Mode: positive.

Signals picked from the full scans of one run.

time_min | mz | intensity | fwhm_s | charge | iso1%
16.18 | 240.241 | 1.9e1 | 3 | - | -
16.18 | 498.512 | 1.8e1 | 7 | - | -
16.18 | 391.300 | 2.1e1 | 4 | - | -
16.18 | 365.115 | 1.3e1 | 4 | - | -
16.19 | 576.566 | 3.7e1 | 5 | - | -
16.19 | 605.594 | 3.1e1 | 5 | - | -
16.19 | 666.703 | 2.9e1 | 4 | - | -
16.19 | 572.512 | 2.4e1 | 6 | - | -
16.19 | 675.667 | 1.9e1 | 4 | - | -
16.19 | 105.959 | 1.3e1 | 7 | - | -
16.20 | 564.557 | 5.6e1 | 15 | - | -
16.20 | 602.573 | 3.8e1 | 5 | - | -
16.20 | 660.653 | 3.7e1 | 10 | - | -
16.21 | 587.534 | 2.2e1 | 4 | - | -
16.21 | 224.000 | 1.7e1 | 6 | - | -
16.22 | 605.588 | 3.5e1 | 5 | - | -
16.22 | 678.676 | 3.2e1 | 3 | - | -
16.22 | 690.689 | 3.0e1 | 5 | - | -
16.22 | 670.633 | 2.5e1 | 11 | - | -
16.22 | 149.032 | 1.4e1 | 13 | - | -
16.23 | 536.520 | 3.6e1 | 6 | - | -
16.23 | 512.527 | 2.6e1 | 5 | - | -
16.23 | 656.606 | 2.2e1 | 8 | - | -
16.23 | 746.785 | 1.2e1 | 5 | - | -
16.24 | 650.655 | 4.3e1 | 10 | - | -
16.24 | 658.636 | 3.9e1 | 3 | - | -
16.24 | 182.189 | 2.2e1 | 5 | - | -
16.24 | 507.464 | 1.6e1 | 4 | - | -
16.24 | 716.738 | 1.2e1 | 3 | - | -
16.24 | 500.522 | 1.0e1 | 5 | - | -
16.24 | 185.124 | 9.1e0 | 4 | - | -
16.24 | 568.580 | 5.1e1 | 10 | - | -
16.24 | 574.531 | 3.3e1 | 7 | - | -
16.24 | 674.679 | 2.8e1 | 4 | - | -
16.24 | 688.682 | 2.6e1 | 4 | - | -
16.24 | 553.555 | 2.5e1 | 7 | - | -
16.24 | 657.632 | 1.8e1 | 3 | - | -
16.24 | 519.456 | 1.3e1 | 5 | - | -
16.25 | 633.162 | 5.6e1 | 2 | - | -
16.25 | 604.601 | 5.6e1 | 5 | - | -
16.25 | 638.655 | 3.3e1 | 6 | - | -
16.25 | 103.961 | 3.0e1 | 5 | - | -
16.25 | 644.621 | 3.0e1 | 2 | - | -
16.25 | 617.590 | 3.0e1 | 5 | - | -
16.25 | 687.663 | 1.2e1 | 3 | - | -
16.26 | 562.546 | 3.5e1 | 5 | - | -
16.26 | 524.536 | 3.2e1 | 5 | - | -
16.26 | 586.532 | 2.6e1 | 8 | - | -
16.26 | 496.489 | 2.3e1 | 4 | - | -
16.26 | 551.541 | 2.3e1 | 8 | - | -
16.26 | 615.562 | 2.2e1 | 8 | - | -
16.26 | 668.627 | 1.8e1 | 4 | - | -
16.26 | 215.130 | 1.7e1 | 8 | - | -
16.26 | 694.735 | 1.3e1 | 5 | - | -
16.27 | 645.633 | 2.7e1 | 7 | - | -
16.27 | 666.674 | 2.7e1 | 3 | - | -
16.27 | 141.003 | 2.4e1 | 8 | - | -
16.27 | 284.301 | 1.3e1 | 3 | - | -
16.28 | 620.616 | 5.6e1 | 6 | - | -
16.28 | 616.586 | 3.9e1 | 9 | - | -
16.28 | 636.639 | 3.9e1 | 6 | - | -
16.28 | 560.522 | 2.8e1 | 7 | - | -
16.28 | 522.507 | 2.8e1 | 7 | - | -
16.28 | 675.654 | 2.6e1 | 6 | - | -
16.28 | 520.481 | 2.1e1 | 6 | - | -
16.28 | 526.444 | 1.7e1 | 3 | - | -
16.29 | 566.565 | 5.5e1 | 5 | - | -
16.29 | 578.564 | 5.3e1 | 4 | - | -
16.29 | 539.549 | 2.3e1 | 4 | - | -
16.29 | 171.154 | 1.1e1 | 6 | - | -
16.29 | 568.594 | 4.7e1 | 5 | - | -
16.29 | 634.633 | 4.3e1 | 5 | - | -
16.29 | 633.619 | 3.4e1 | 13 | - | -
16.29 | 524.529 | 3.2e1 | 3 | - | -
16.29 | 591.574 | 2.9e1 | 4 | - | -
16.29 | 112.521 | 1.7e1 | 6 | - | -
16.29 | 495.461 | 1.4e1 | 4 | - | -
16.30 | 319.306 | 3.5e1 | 5 | - | -
16.30 | 184.992 | 3.5e1 | 5 | - | -
16.30 | 577.554 | 3.3e1 | 3 | - | -
16.30 | 102.129 | 2.8e1 | 6 | - | -
16.30 | 528.562 | 2.7e1 | 5 | - | -
16.30 | 542.570 | 2.1e1 | 9 | - | -
16.30 | 530.476 | 1.1e1 | 7 | - | -
16.30 | 500.531 | 9.1e0 | 7 | - | -
16.31 | 536.535 | 3.2e1 | 5 | - | -
16.31 | 674.667 | 3.1e1 | 4 | - | -
16.31 | 581.584 | 3.0e1 | 4 | - | -
16.31 | 541.572 | 1.6e1 | 6 | - | -
16.31 | 732.745 | 1.6e1 | 4 | - | -
16.32 | 582.601 | 4.3e1 | 6 | - | -
16.32 | 540.558 | 3.4e1 | 9 | - | -
16.32 | 567.581 | 3.3e1 | 4 | - | -
16.32 | 736.724 | 2.1e1 | 5 | - | -
16.32 | 523.512 | 1.8e1 | 5 | - | -
16.32 | 186.986 | 1.4e1 | 4 | - | -
16.32 | 728.713 | 1.3e1 | 3 | - | -
16.32 | 110.028 | 1.2e1 | 3 | - | -
16.33 | 496.503 | 2.3e1 | 5 | - | -
16.33 | 223.996 | 1.9e1 | 6 | - | -
